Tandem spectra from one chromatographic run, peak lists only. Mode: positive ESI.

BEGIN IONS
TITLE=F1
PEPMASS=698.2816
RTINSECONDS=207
321.1114 999
163.0740 882
199.0748 859
161.0593 631
483.1812 474
543.1985 468
131.0491 448
381.1350 368
179.0693 334
382.1396 229
323.1262 215
451.1519 159
322.1192 158
603.2200 152
137.0603 130
621.2295 128
297.1101 116
339.1287 112
484.1840 112
162.0644 110
247.0969 108
103.0541 107
END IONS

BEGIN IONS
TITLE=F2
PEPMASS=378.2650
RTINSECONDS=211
301.2171 999
283.2065 365
361.2006 321
109.0995 149
302.2207 148
241.1604 88
361.2360 84
161.0949 65
187.1110 59
215.1442 54
284.2111 48
123.1157 47
227.1432 46
243.1733 45
191.1064 45
245.1525 44
217.1568 43
135.1171 40
185.1384 40
227.1790 38
187.1451 37
199.1455 36
END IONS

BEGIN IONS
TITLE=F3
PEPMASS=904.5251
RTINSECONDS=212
229.1433 999
347.2218 623
273.1862 606
241.1439 591
149.0968 403
159.1187 400
267.1585 380
904.5278 375
171.1037 360
109.0993 354
365.2342 352
250.1238 342
119.0877 334
227.1289 334
157.0992 322
255.1775 302
105.0717 285
239.1668 285
227.1802 281
307.1929 264
155.1095 260
461.2889 260
END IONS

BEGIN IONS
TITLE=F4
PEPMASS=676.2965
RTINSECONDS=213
676.3039 999
375.1800 814
325.1414 497
105.0317 337
283.1282 307
297.1451 304
315.1580 274
385.1639 226
343.1506 213
333.1755 204
419.1646 200
537.2157 178
391.1778 174
241.1578 142
83.0503 142
294.1601 116
403.1819 116
357.1679 115
299.1561 111
281.1550 110
205.0840 106
151.0755 105
END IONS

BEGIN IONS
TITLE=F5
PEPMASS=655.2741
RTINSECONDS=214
311.1650 999
105.0318 962
293.1559 799
353.1748 452
265.1572 351
283.1712 351
275.1410 303
655.2737 293
475.2132 203
161.0595 174
313.1800 169
413.1897 160
595.2556 159
159.1200 155
295.1684 142
267.1390 139
535.2559 133
238.1153 122
223.1089 119
157.1025 118
322.2697 118
225.1185 116
END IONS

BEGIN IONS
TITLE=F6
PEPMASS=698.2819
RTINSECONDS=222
321.1121 999
381.1357 330
199.0757 280
483.1806 221
322.1160 190
161.0578 158
323.1278 149
543.2086 123
289.0839 103
291.1005 89
259.0977 81
297.1088 79
451.1562 79
359.1285 78
382.1370 75
339.1187 75
137.0563 74
561.2161 63
621.2288 54
419.1497 52
179.0680 48
324.1237 38
END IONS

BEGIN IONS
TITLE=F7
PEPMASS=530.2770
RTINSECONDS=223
105.0333 999
313.1804 922
285.1850 450
453.2254 428
331.1897 321
295.1689 310
513.2427 272
495.2335 212
314.1855 208
355.1870 174
173.1311 164
109.0655 154
161.1300 132
267.1710 132
417.2059 129
105.0690 129
191.1437 124
303.1928 96
189.1254 95
269.1829 94
179.1396 91
294.1694 85
END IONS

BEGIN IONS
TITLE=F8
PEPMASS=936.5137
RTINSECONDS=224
241.1463 999
255.1665 984
229.1397 894
171.1087 827
131.0855 690
119.0847 686
149.0929 686
121.0981 596
175.1078 596
161.1005 575
936.5092 570
273.1915 564
133.0681 510
173.0459 510
177.1239 506
91.0511 500
129.0604 497
109.0629 493
169.1042 474
105.0687 467
233.1527 465
81.0681 459
END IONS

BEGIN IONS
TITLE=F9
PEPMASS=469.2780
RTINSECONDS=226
109.0993 999
91.0421 994
307.1962 981
155.1065 965
229.1439 965
93.0707 928
241.1423 903
91.0542 800
97.0653 771
119.0856 733
149.0932 728
131.0846 717
137.0962 714
109.0634 713
143.0853 687
145.1027 681
107.0858 666
111.0447 659
105.0694 652
85.0272 613
127.0369 613
233.1547 611
END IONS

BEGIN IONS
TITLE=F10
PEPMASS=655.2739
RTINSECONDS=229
311.1656 999
105.0343 726
293.1486 629
655.2767 559
265.1561 551
295.1752 310
353.1768 295
267.1720 278
106.0372 253
329.1777 205
371.1905 191
247.1366 168
413.2006 152
553.2468 145
493.2225 131
195.1167 115
175.1146 114
312.1639 112
241.1217 108
275.1494 106
313.1832 106
372.1837 102
END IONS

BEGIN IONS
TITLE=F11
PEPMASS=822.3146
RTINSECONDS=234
325.1443 999
105.0330 731
101.0241 597
279.1384 563
297.1497 345
307.1342 339
385.1650 263
269.1530 250
745.2681 239
357.1730 217
280.1373 195
343.1515 195
263.1454 180
227.1038 178
453.2314 178
251.1452 167
473.3671 166
255.1502 163
368.1451 153
287.1254 148
367.1580 146
308.1414 144
END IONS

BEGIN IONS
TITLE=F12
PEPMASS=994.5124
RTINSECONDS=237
311.1652 999
506.2756 740
293.1533 572
429.2279 552
329.1732 310
283.1703 251
265.1588 174
430.2365 151
507.2803 127
294.1557 115
312.1678 93
193.0843 88
371.1834 78
411.2203 77
393.2064 73
83.0493 58
223.1123 53
247.1502 52
284.1758 50
275.1396 50
353.1710 48
241.1266 47
END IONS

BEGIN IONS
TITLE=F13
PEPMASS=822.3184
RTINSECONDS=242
325.1445 999
297.1497 705
105.0335 670
307.1342 536
279.1380 513
385.1690 394
101.0239 325
745.2713 291
445.1855 247
343.1571 228
367.1558 227
308.1402 219
357.1719 186
281.1537 176
339.1610 152
627.2473 147
326.1509 135
315.1606 130
269.1518 128
217.0853 119
287.1264 108
425.1628 104
END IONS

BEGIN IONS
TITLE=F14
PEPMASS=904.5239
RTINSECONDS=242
241.1453 999
145.0994 879
229.1408 848
347.2260 846
107.0839 825
93.0701 754
365.2333 745
273.1887 730
121.1005 725
269.1718 685
95.0863 672
117.0709 670
149.0954 668
159.1182 664
119.0837 641
233.1530 618
395.2466 588
157.0990 571
109.1031 549
97.1036 541
255.1702 518
155.1065 495
END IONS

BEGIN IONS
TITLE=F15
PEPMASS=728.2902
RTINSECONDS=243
351.1234 999
411.1442 927
352.1278 149
412.1467 142
319.0977 103
383.1484 71
323.1246 69
353.1376 66
379.1175 63
651.2432 44
191.0700 39
321.1178 33
513.1945 24
413.1605 22
320.1041 20
END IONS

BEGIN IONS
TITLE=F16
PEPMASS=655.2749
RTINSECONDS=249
311.1647 999
293.1518 938
105.0319 876
655.2767 716
371.1896 459
265.1577 398
553.2463 388
353.1725 385
295.1728 276
493.2231 260
275.1398 242
431.1957 215
413.1963 190
370.1721 180
267.1752 173
283.1678 168
223.1142 165
595.2551 158
285.1794 151
247.1337 149
313.1768 143
329.1802 138
END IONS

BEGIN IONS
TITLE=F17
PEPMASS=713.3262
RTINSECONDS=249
311.1638 999
293.1523 954
265.1606 557
177.0555 518
371.1847 467
713.3260 466
713.3344 339
237.1626 259
229.1430 235
312.1659 216
353.1763 216
105.0325 205
95.0477 178
275.1500 175
395.1528 173
413.1907 173
347.2176 168
163.1143 160
325.1858 154
107.0883 149
283.1626 149
283.1869 141
END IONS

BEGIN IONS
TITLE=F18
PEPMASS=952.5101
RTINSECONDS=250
952.5117 999
229.1426 483
129.0548 364
121.1000 329
109.0650 302
145.0995 282
119.0862 281
157.1048 261
155.1065 254
109.0971 251
163.1142 244
191.1075 241
91.0556 236
283.1598 235
135.1158 234
241.1424 222
97.0641 220
185.1278 218
255.1580 217
295.1851 210
273.1767 208
129.0700 203
END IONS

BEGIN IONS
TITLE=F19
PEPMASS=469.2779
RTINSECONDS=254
145.0521 999
145.0987 976
91.0391 975
135.0801 969
107.0851 945
229.1440 943
93.0668 815
109.0996 815
97.0280 812
87.0458 810
91.0519 771
85.0289 766
95.0478 757
171.1130 756
155.1073 743
97.0647 710
137.0972 689
193.1246 683
147.1160 654
83.0513 638
159.1180 636
121.0600 608
END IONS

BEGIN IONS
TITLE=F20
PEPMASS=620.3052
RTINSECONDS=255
311.1652 999
293.1548 894
283.1688 676
265.1584 537
83.0499 476
275.1427 305
353.1760 297
237.1658 244
201.0889 230
334.1693 216
269.1528 212
371.1841 197
199.0785 190
237.1290 182
343.1620 181
247.1463 173
209.0947 170
329.1742 161
344.1608 160
197.0951 160
195.1170 158
281.1542 157
END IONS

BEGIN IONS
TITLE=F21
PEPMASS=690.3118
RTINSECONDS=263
413.1976 999
311.1660 787
371.1866 588
613.2665 568
353.1767 380
293.1572 321
283.1708 304
265.1601 261
655.2770 255
491.2281 217
473.2194 202
105.0345 178
329.1755 147
614.2670 142
414.1998 137
211.1131 121
431.2056 104
430.1973 90
312.1659 86
533.2421 78
372.1890 59
492.2284 59
END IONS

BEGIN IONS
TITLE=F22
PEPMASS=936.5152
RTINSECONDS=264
229.1440 999
81.0699 786
161.0995 773
193.1172 689
97.0636 661
241.1371 656
295.1660 648
228.1286 646
125.0953 597
105.0679 579
131.0861 540
91.0542 505
121.1006 503
239.1615 503
185.1325 501
274.1919 462
109.1007 459
145.0984 437
175.1110 433
133.1012 431
107.0845 429
85.0290 423
END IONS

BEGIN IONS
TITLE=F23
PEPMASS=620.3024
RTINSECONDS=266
311.1624 999
293.1548 727
83.0482 691
334.1786 637
315.1573 478
333.1733 462
361.1613 447
326.1463 428
265.1558 423
344.1563 395
283.1699 390
299.1606 375
297.1467 368
362.1717 326
343.1537 297
585.2604 243
255.1382 236
353.1736 228
335.1684 225
300.1677 224
325.1466 211
269.1516 203
END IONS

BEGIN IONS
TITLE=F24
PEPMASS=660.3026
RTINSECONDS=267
375.1800 999
325.1429 538
343.1534 485
297.1480 434
315.1583 421
660.3004 415
83.0496 410
403.1732 346
385.1619 235
333.1689 189
299.1657 153
105.0324 137
255.1382 127
269.1529 109
357.1704 103
376.1823 96
281.1542 94
279.1361 87
219.1012 78
298.1522 77
283.1290 77
421.1812 76
END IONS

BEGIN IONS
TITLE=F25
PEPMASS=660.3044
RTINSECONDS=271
375.1801 999
660.2994 481
343.1543 444
325.1430 438
297.1482 425
403.1755 408
315.1584 375
385.1629 216
83.0491 206
376.1832 145
333.1690 132
361.1623 127
299.1630 115
269.1525 102
357.1676 94
281.1518 91
255.1344 91
421.1855 83
283.1321 83
243.1363 77
219.1006 74
105.0320 66
END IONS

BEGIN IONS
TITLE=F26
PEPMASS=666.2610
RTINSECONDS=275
666.2567 999
343.2255 28
105.0321 23
344.2204 20
345.2270 15
229.1186 10
117.0670 9
107.0863 9
181.1267 8
223.1077 8
307.1336 8
135.0784 7
99.0430 7
329.1705 6
211.1064 6
145.0482 6
83.0486 6
179.0637 6
88.0790 6
125.0597 6
171.0787 5
END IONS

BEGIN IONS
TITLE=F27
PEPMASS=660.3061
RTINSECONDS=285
375.1798 999
660.2989 590
343.1530 413
403.1744 410
325.1423 405
297.1474 352
315.1582 341
83.0490 183
385.1625 183
333.1695 144
376.1813 123
299.1622 109
281.1519 103
361.1628 103
357.1677 101
255.1357 93
269.1517 84
421.1841 83
105.0326 80
283.1317 76
243.1356 70
219.1001 68
END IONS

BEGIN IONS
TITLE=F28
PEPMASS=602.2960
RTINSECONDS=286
309.1469 999
327.1559 487
281.1526 392
299.1618 240
105.0321 220
467.2054 194
291.1358 144
263.1409 111
345.1674 109
449.1909 93
317.1704 87
310.1523 86
187.0734 83
161.0942 73
253.1546 70
209.1161 67
239.1053 65
257.1512 64
431.1826 64
328.1629 62
282.1545 59
313.1748 58
END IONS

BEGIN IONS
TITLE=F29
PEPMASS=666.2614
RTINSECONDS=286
666.2562 999
143.0825 25
83.0477 23
287.0575 20
105.0339 19
289.1176 19
187.1066 18
307.1213 18
267.2699 16
318.2303 16
438.3335 15
95.0839 14
307.1844 14
275.1544 14
381.2073 13
443.1756 13
235.1322 13
367.1451 13
543.2181 13
127.0761 13
443.1529 13
305.0953 12
END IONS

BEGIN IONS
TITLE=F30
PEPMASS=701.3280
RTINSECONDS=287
701.3245 999
375.1627 141
227.1360 132
159.0808 116
229.1467 106
149.1013 78
254.2427 73
112.0865 69
300.2128 67
115.0714 65
230.1408 61
168.0575 60
107.0760 57
113.1349 57
363.1458 56
146.0893 55
333.2354 55
484.1847 54
137.0552 53
119.0177 52
95.0529 52
203.0588 52
END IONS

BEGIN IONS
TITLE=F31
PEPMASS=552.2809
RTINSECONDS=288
415.2099 999
295.1663 534
313.1786 408
249.1123 315
267.1711 300
355.1890 244
475.2291 224
285.1823 195
433.2187 142
416.2125 136
123.0785 134
171.0795 131
189.0884 124
373.1994 80
296.1730 69
331.1868 63
149.0937 57
147.0796 56
277.1567 55
217.0855 55
239.1805 54
319.1080 51
END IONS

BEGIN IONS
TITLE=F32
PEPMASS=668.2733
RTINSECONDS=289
307.1307 999
105.0321 785
289.1208 568
349.1409 436
367.1527 317
279.1373 294
409.1668 272
261.1260 266
489.1884 244
591.2181 233
531.1967 209
411.1536 163
471.1735 147
429.1723 146
277.1208 131
337.1394 127
321.1518 92
280.1461 85
308.1356 82
319.1339 67
173.0950 60
263.1429 56
END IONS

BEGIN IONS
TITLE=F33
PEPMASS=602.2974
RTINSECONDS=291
309.1462 999
327.1576 450
281.1507 433
467.2042 299
299.1616 221
105.0324 185
310.1499 120
345.1691 105
449.1932 101
187.0728 100
291.1362 88
317.1726 74
263.1435 71
253.1567 64
602.2948 60
239.1038 60
161.0932 57
209.1166 56
431.1839 55
328.1581 50
257.1534 40
285.1476 38
END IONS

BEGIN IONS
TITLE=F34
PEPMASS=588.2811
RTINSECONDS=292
329.1734 999
105.0322 812
553.2386 721
347.1815 625
311.1617 507
389.1955 385
301.1778 359
189.1248 292
433.1990 282
283.1682 281
451.2094 198
511.2278 186
371.1864 168
493.2225 126
109.0971 121
330.1778 102
293.1530 89
554.2423 87
493.2311 86
284.1695 84
241.1414 82
493.2052 73
END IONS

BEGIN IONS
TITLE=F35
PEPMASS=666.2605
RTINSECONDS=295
666.2551 999
170.1019 30
239.1053 27
315.2075 26
211.1321 25
377.1756 25
97.1143 24
287.0504 24
181.1212 24
85.0273 22
130.1601 22
329.1763 22
79.0541 21
131.1587 21
310.1395 21
197.0880 21
137.0690 21
235.1668 20
171.1120 19
84.9595 19
81.0657 18
82.0747 18
END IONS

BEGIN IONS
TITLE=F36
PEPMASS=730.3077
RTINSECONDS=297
653.2546 999
105.0324 408
293.1507 254
654.2587 241
531.2173 197
311.1622 179
351.1557 168
309.1442 164
489.2090 133
291.1370 132
353.1704 123
369.1669 114
411.1763 113
265.1569 105
88.0745 89
593.2363 88
371.1835 85
471.1973 83
533.2138 72
713.2718 72
591.2374 70
473.1944 70
END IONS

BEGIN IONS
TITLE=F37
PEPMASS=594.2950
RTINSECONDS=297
189.0889 999
223.1100 726
185.0965 653
309.1419 629
327.1574 576
173.0932 562
311.1601 549
159.0787 548
187.0730 511
345.1695 490
211.1097 488
197.0956 479
201.1277 476
265.1565 471
87.0431 469
281.1505 407
213.1259 399
267.1381 398
175.0740 387
161.0924 387
293.1519 386
105.0690 382
END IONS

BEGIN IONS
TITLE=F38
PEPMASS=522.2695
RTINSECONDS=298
313.1775 999
295.1669 644
267.1706 165
487.3383 130
314.1822 108
253.1230 97
277.1553 93
296.1689 93
225.1224 69
211.1097 68
471.3419 68
109.1012 63
159.1151 58
285.1794 58
239.1037 56
173.1304 52
163.1105 50
453.3350 44
207.1164 43
179.1013 43
469.3235 42
199.1090 41
END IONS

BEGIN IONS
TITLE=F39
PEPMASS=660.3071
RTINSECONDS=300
375.1796 999
660.2989 739
403.1731 425
343.1523 412
325.1419 376
297.1464 340
315.1572 322
83.0488 181
385.1619 177
333.1675 140
376.1808 116
299.1618 104
269.1508 103
255.1364 96
357.1667 94
281.1510 93
361.1623 89
421.1839 84
219.0991 80
283.1311 79
105.0321 76
279.1350 67
END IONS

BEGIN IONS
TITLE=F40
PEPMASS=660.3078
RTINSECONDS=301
375.1791 999
343.1514 440
325.1416 416
297.1470 383
403.1732 351
315.1572 345
83.0487 209
385.1618 184
333.1677 166
376.1806 115
269.1516 113
299.1617 110
361.1606 102
255.1365 101
357.1671 100
281.1515 95
105.0316 89
283.1315 85
219.0996 84
243.1360 80
421.1837 79
279.1351 78
END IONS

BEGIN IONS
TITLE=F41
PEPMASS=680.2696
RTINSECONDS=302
483.1778 999
451.1521 650
543.2048 296
137.0578 281
321.1085 261
322.1156 168
511.1639 151
161.0556 149
484.1806 137
297.1056 82
347.1264 81
199.0708 80
544.1948 76
452.1543 59
322.1407 58
289.0929 49
175.0777 43
381.1284 41
603.2134 40
419.1359 38
512.1719 37
179.1121 30
END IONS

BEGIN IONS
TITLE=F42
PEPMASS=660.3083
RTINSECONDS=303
375.1792 999
343.1527 390
325.1417 378
403.1732 372
297.1466 346
315.1569 311
83.0492 263
385.1619 174
333.1675 138
299.1620 108
105.0322 108
376.1799 106
269.1516 101
255.1362 101
361.1624 96
357.1664 92
281.1513 89
283.1310 83
219.1000 78
421.1830 74
243.1355 69
279.1365 66
END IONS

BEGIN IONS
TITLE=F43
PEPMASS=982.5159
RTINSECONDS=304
415.2085 999
313.1772 844
475.2297 353
295.1660 266
552.2723 219
431.2395 176
416.2097 148
267.1708 118
433.2208 117
314.1804 105
355.1857 85
249.1075 66
285.1853 57
123.0775 54
476.2311 50
553.2870 38
373.1938 36
277.1506 30
217.0856 28
253.1614 27
239.1799 26
665.2413 25
END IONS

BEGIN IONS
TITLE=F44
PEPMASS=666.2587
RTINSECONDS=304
666.2566 999
109.0995 24
378.1851 23
379.1833 21
153.0870 20
83.0474 18
329.1545 18
174.0946 18
543.2123 17
147.1157 17
95.0837 15
189.0858 15
175.1792 14
181.1180 14
97.0280 14
105.0347 13
226.1515 12
312.1580 12
238.1322 12
148.0803 12
169.0429 12
311.1640 12
END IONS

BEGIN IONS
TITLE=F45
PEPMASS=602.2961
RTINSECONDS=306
309.1464 999
327.1558 495
281.1515 405
467.2031 252
299.1616 210
105.0323 192
345.1666 131
310.1491 122
291.1375 95
449.1917 92
187.0726 85
317.1737 78
239.1045 78
431.1838 71
263.1396 69
209.1174 64
253.1574 55
161.0928 53
282.1527 52
328.1618 47
602.2892 46
159.0775 40
END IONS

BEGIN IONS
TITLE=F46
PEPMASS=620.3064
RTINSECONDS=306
293.1504 999
311.1615 782
265.1562 625
283.1663 206
83.0491 183
353.1734 175
275.1403 168
620.3016 162
393.2017 158
247.1474 125
227.1061 124
371.1855 124
223.1089 115
312.1647 114
281.1511 105
251.1419 103
294.1533 93
237.1220 89
209.0919 85
237.1584 82
213.0864 81
229.1244 79
END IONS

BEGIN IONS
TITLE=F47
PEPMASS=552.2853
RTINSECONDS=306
415.2109 999
295.1678 245
313.1782 192
416.2127 170
355.1882 161
267.1727 155
249.1110 140
433.2205 125
475.2308 86
285.1842 78
171.0783 52
373.1979 49
345.2031 46
123.0788 46
199.0730 46
189.0885 39
217.0844 35
327.1936 34
296.1708 30
277.1573 28
337.1257 28
331.1888 26
END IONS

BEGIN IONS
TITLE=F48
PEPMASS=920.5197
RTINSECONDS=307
920.5126 999
273.1823 819
229.1405 740
241.1406 728
145.0989 613
107.0836 612
157.0994 586
93.0683 539
119.0839 529
109.0997 522
131.0829 521
227.1258 510
105.0688 463
159.1161 445
133.1003 432
147.1150 411
95.0855 410
171.1107 405
239.1661 390
255.1664 341
125.0923 332
121.0987 330
END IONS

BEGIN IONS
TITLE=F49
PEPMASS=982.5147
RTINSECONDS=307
415.2088 999
313.1777 886
475.2288 263
295.1677 215
552.2750 194
431.2403 187
416.2115 160
355.1865 123
314.1809 108
267.1717 105
433.2184 93
476.2310 52
285.1839 46
249.1108 41
331.1867 39
123.0791 38
373.1984 34
553.2749 32
415.2650 32
345.2041 30
535.2487 23
434.2209 23
END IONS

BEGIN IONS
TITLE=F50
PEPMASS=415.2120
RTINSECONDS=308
319.2791 999
415.2058 554
249.1119 528
355.1841 359
295.1682 335
313.1810 267
151.0937 241
123.0773 231
397.3072 228
277.1599 198
249.1546 182
133.0642 181
267.1780 166
171.0764 162
199.0734 152
83.0482 147
268.1725 147
217.0814 141
314.1825 117
210.0932 114
253.1500 105
373.1837 105
END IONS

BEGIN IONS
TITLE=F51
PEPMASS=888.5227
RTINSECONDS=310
415.2086 999
475.2285 373
552.2798 264
161.0555 170
416.2202 148
295.1775 137
354.2639 134
349.2383 126
433.2226 119
93.0705 119
355.1883 110
303.2310 106
273.1830 87
553.2822 81
503.3272 80
558.2410 78
269.1761 77
133.0975 76
275.2006 73
313.1735 72
147.1157 71
227.1295 67
END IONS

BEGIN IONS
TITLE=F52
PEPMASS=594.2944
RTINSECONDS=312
345.1661 999
293.1523 997
327.1563 993
189.0882 935
159.0781 896
173.0933 887
161.0941 787
281.1512 750
311.1608 736
185.0947 731
223.1119 668
241.1189 610
175.0725 606
157.1014 591
83.0484 584
309.1487 531
105.0688 525
201.1255 515
197.0930 505
169.1012 504
199.1126 497
211.1099 491
END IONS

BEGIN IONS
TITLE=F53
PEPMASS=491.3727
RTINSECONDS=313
473.3582 999
439.3529 836
491.3672 764
457.3675 737
147.1154 395
474.3617 311
455.3443 175
421.3462 169
295.1682 148
161.1311 108
191.1397 101
313.1873 96
165.1250 91
149.1303 85
267.1756 84
456.3451 80
109.0983 79
415.2162 77
159.1149 75
95.0850 70
175.1454 69
296.1686 69
END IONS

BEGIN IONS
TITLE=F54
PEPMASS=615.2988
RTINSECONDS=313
295.1671 999
355.1886 706
105.0328 488
267.1725 470
356.1903 415
296.1718 400
537.2431 333
313.1749 310
538.2498 297
297.1838 270
268.1738 262
277.1555 250
397.1967 208
249.1625 177
337.1745 177
357.2006 164
278.1584 154
314.1815 129
477.2209 128
279.1709 123
207.1131 120
187.1095 110
END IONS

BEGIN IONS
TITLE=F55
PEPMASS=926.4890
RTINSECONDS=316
375.2150 999
415.2100 365
376.2171 158
475.2309 101
552.2722 79
295.1671 59
416.2108 53
313.1777 48
433.2178 39
355.1922 36
415.2625 27
249.1098 20
END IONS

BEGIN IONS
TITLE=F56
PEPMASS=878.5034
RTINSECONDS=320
313.1786 999
431.2408 255
295.1683 115
314.1814 104
331.1875 68
285.1830 31
267.1724 30
432.2462 28
END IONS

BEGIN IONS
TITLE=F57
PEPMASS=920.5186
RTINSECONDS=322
920.5153 999
241.1437 968
273.1852 896
229.1425 739
93.0688 668
119.0829 628
131.0842 619
109.0641 606
147.1136 579
149.0941 532
269.1710 529
159.1149 514
227.1270 508
145.1000 502
347.2207 500
107.0837 483
81.0697 470
95.0843 460
233.1474 447
255.1598 439
239.1649 436
133.0992 435
END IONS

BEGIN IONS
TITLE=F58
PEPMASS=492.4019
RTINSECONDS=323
439.3553 999
147.1155 902
457.3662 444
440.3594 202
474.3613 171
473.3596 140
458.3658 88
165.1254 65
148.1190 54
109.0999 51
121.1004 44
475.3675 40
159.1137 35
149.1318 34
456.3531 34
441.3325 32
135.1166 31
175.1474 29
161.1304 28
119.0842 27
421.3377 26
189.1603 24
END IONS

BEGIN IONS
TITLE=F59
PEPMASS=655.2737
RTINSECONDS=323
295.1645 999
293.1473 696
655.2717 665
105.0329 610
311.1643 581
283.1652 573
267.1715 429
355.1899 313
133.1024 284
371.1714 282
243.1494 270
353.1725 264
145.1020 255
95.0879 245
271.2079 241
163.0691 227
131.0496 220
107.0873 218
157.0976 179
325.1903 177
313.1837 175
249.7983 169
END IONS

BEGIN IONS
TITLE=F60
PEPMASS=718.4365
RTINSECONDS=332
229.1443 999
505.3491 769
423.2734 412
259.2025 330
333.2376 307
227.1297 226
155.1048 201
109.0990 191
349.2445 171
463.3015 145
173.1235 142
173.1137 129
383.2424 126
275.1960 121
718.4283 116
487.3408 111
133.0990 101
239.1761 83
241.1968 83
91.0420 77
159.1137 72
161.1303 62
END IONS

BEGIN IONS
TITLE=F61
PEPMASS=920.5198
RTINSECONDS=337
920.5159 999
241.1424 937
147.1159 873
93.0696 806
269.1743 748
131.0848 732
267.1605 730
159.1137 692
95.0843 660
229.1427 599
273.1835 569
145.1012 530
81.0677 510
347.2190 491
171.1127 481
149.0972 466
107.0832 449
119.0841 439
81.0332 437
121.1005 429
177.1280 422
79.0517 410
END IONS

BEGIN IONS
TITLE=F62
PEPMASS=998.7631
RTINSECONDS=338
457.3662 999
508.3969 241
458.3703 230
509.3987 48
421.3484 36
305.2487 31
165.1262 29
397.3068 29
439.3611 27
END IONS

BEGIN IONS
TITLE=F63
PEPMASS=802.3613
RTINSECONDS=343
88.0767 999
802.3630 282
88.1101 75
123.0786 53
181.1185 34
89.0803 30
489.3495 30
130.0747 28
253.1125 26
170.9884 25
178.1319 24
327.0550 24
264.1864 23
353.1748 23
417.2331 23
649.6691 23
76.9740 22
125.0880 22
312.2355 22
471.2013 22
276.2106 21
331.2313 21
END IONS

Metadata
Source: Euphorbia segetalis
Acquired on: Maxis II q-TOF
Study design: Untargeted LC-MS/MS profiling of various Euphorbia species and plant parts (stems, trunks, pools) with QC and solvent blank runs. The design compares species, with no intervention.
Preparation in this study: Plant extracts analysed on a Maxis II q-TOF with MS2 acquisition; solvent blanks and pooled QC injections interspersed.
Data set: Various plant parts
